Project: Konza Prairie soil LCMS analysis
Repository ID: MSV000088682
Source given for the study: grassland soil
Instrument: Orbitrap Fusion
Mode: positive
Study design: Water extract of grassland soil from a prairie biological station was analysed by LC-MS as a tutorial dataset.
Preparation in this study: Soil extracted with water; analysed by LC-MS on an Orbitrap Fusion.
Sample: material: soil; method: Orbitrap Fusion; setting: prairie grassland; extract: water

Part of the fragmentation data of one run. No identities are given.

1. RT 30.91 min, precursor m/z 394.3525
over 33%:
88.9771	132.9918
8 to 33%:
71.0542	84.9864	150.9600	195.0461	394.3478
up to 8%:
96.9689	107.0060	111.0827	177.2000	313.0588	333.9188	362.1620

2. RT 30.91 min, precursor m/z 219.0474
over 33%:
94.9884	104.8851	141.0151
8 to 33%:
76.8990	108.9047	121.0000	123.0291	159.0788	173.1446	186.8999	201.0891	203.1075	203.9657	205.0540

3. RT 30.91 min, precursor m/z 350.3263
over 33%:
88.9797	318.1572
8 to 33%:
56.9115	70.9200	107.0196	116.0240	132.9558	150.9683	207.0014	290.1791	315.1479	332.1891
up to 8%:
68.9947	287.0642

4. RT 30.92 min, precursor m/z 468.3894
over 33%:
56.9183	123.1446	133.0513	271.1103	433.4357
8 to 33%:
115.9631	131.0388	213.1319	268.9246	296.1376	369.0337	387.1666	397.1661	436.2388

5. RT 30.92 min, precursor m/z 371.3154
over 33%:
101.0343	111.0126	129.0099	147.0800	268.2212	339.0412
8 to 33%:
56.9067	71.0774	89.0688	109.0895	123.0609	150.9455	274.9865	310.9905

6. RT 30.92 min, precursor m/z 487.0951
over 33%:
111.9827
8 to 33%:
139.9154	242.9990
up to 8%:
168.0710	196.9564	208.9993	215.0271

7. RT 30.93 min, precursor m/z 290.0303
over 33%:
270.0617	288.0649

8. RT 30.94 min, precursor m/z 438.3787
over 33%:
88.9498	132.9492
8 to 33%:
70.9924	85.0386	177.1213	239.1092
up to 8%:
72.9611	83.0622	97.0480	98.9736	151.0386	227.2304	329.1019	406.1631

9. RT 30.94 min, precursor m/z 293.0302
over 33%:
290.9668
8 to 33%:
272.9675
up to 8%:
148.9977	261.0833	275.1147

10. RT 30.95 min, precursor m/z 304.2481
over 33%:
68.9071	80.9673	82.9342	93.1285	94.9599	97.0338	109.0363	111.0402	121.1033	135.0074
8 to 33%:
67.0176	70.9857	139.1455	149.0784

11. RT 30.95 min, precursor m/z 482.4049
over 33%:
88.9121	133.0137
8 to 33%:
56.9084	71.0567	84.9393	176.9938	227.2083	263.0063	271.1902	283.1306	285.1203	381.1592	411.0988	447.1969

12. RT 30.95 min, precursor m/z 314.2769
over 33%:
90.8997	91.9312	148.9388	149.9056
8 to 33%:
70.9539	80.9365	85.0594	95.0638	97.0572	151.9695	195.0999	218.8990	222.0663	282.1937

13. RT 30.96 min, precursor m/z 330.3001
over 33%:
70.9639	81.0395	82.9571	90.9958	95.0694	97.0127	109.1118	111.0423	123.1361	126.9886	137.0143	148.9286	235.1795	263.1331

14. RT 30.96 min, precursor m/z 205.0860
over 33%:
148.9892	190.9229
8 to 33%:
94.9511	120.9484	123.0633	131.0196	145.0483	159.0053	162.8818	173.0565	177.0490	180.9890	186.9898	190.0520

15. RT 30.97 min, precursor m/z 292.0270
over 33%:
290.0130
8 to 33%:
272.0116

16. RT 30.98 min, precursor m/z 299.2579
over 33%:
56.8951	68.9167	80.9961	82.9138	94.9575	97.0862	109.1246	119.1028	121.0178	123.0331	147.0773	235.1524	267.1553	268.1525

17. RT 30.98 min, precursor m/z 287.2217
over 33%:
68.9891	80.9520	82.9642	85.0145	95.0128	97.0320	107.0424	109.1106	111.0854	121.0824	135.0490	149.1385	177.0204	229.0991

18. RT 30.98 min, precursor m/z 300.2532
over 33%:
57.0013	68.9800	70.9345	82.9017	85.0815	94.9879	97.0595	149.0453
8 to 33%:
81.0772	107.0253	135.0628	210.2291	247.2360	268.0869

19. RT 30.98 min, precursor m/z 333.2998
over 33%:
56.8971	68.9532	88.9600	109.0647	116.0685	133.9991	134.9578	156.9605	161.0438	268.9935	273.2013	301.0853	315.0811
8 to 33%:
245.1599

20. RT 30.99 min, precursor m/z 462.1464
over 33%:
341.0082	358.8922
8 to 33%:
90.9168	149.0021	166.9545	225.1276	325.0717	343.0418	358.2376	430.3199
up to 8%:
156.8605	359.6783	362.0422	445.3030

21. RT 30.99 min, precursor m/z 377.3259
over 33%:
56.9942	88.0322	88.9901
8 to 33%:
70.0873	71.0857	230.0667	259.1273	289.9822	295.1497	299.7728	312.9558	317.1760	331.1582	344.9921

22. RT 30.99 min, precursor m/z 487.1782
over 33%:
111.9765
8 to 33%:
139.9640	167.9329	214.9751	243.0098
up to 8%:
169.0650	197.1679	198.1004	309.1358

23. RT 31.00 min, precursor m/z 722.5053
over 33%:
88.9702	132.9108	147.0881	247.2086	291.2957
8 to 33%:
85.0975	86.9633	112.1076	120.9798	148.9423	172.0945	219.1799	259.0486	339.9740

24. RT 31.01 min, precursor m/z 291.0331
over 33%:
270.9547	289.0120

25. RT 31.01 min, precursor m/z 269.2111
over 33%:
68.9590	80.9555	85.0106	95.0730	97.0660	106.9769	109.0798	121.0009	123.0633	132.9734	135.0410	148.9718	155.0146	223.0041

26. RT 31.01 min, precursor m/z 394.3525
over 33%:
88.9604	133.0855
8 to 33%:
56.9045	70.9945	85.0378	150.9914	195.0661	362.2676
up to 8%:
83.0185	86.9839	107.0397	177.0304	285.0562	316.0176

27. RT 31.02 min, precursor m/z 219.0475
over 33%:
94.9115	104.9499
8 to 33%:
91.0375	121.0826	134.9518	141.0401	145.0630	147.1137	159.0523	159.9995	177.1206	187.0265	201.0572	203.0395

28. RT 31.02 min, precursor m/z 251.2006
over 33%:
94.9579	105.0418	140.8463	219.0301
8 to 33%:
68.9924	76.9829	81.0274	93.0079	108.9982	119.1055	123.0410	149.0662	191.0856	233.0855

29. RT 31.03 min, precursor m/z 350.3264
over 33%:
88.9361	318.2397
8 to 33%:
71.0779	85.0893	133.0752	149.8731	150.9418	206.9878	269.0708	286.1004	290.1602
up to 8%:
304.1192	306.1525	333.0575

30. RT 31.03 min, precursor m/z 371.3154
over 33%:
101.0049	111.0636	129.0035	146.9446	268.1725
8 to 33%:
70.9836	82.9966	123.1613	138.9426	142.9834	307.0268	339.0630	353.1297	355.1304
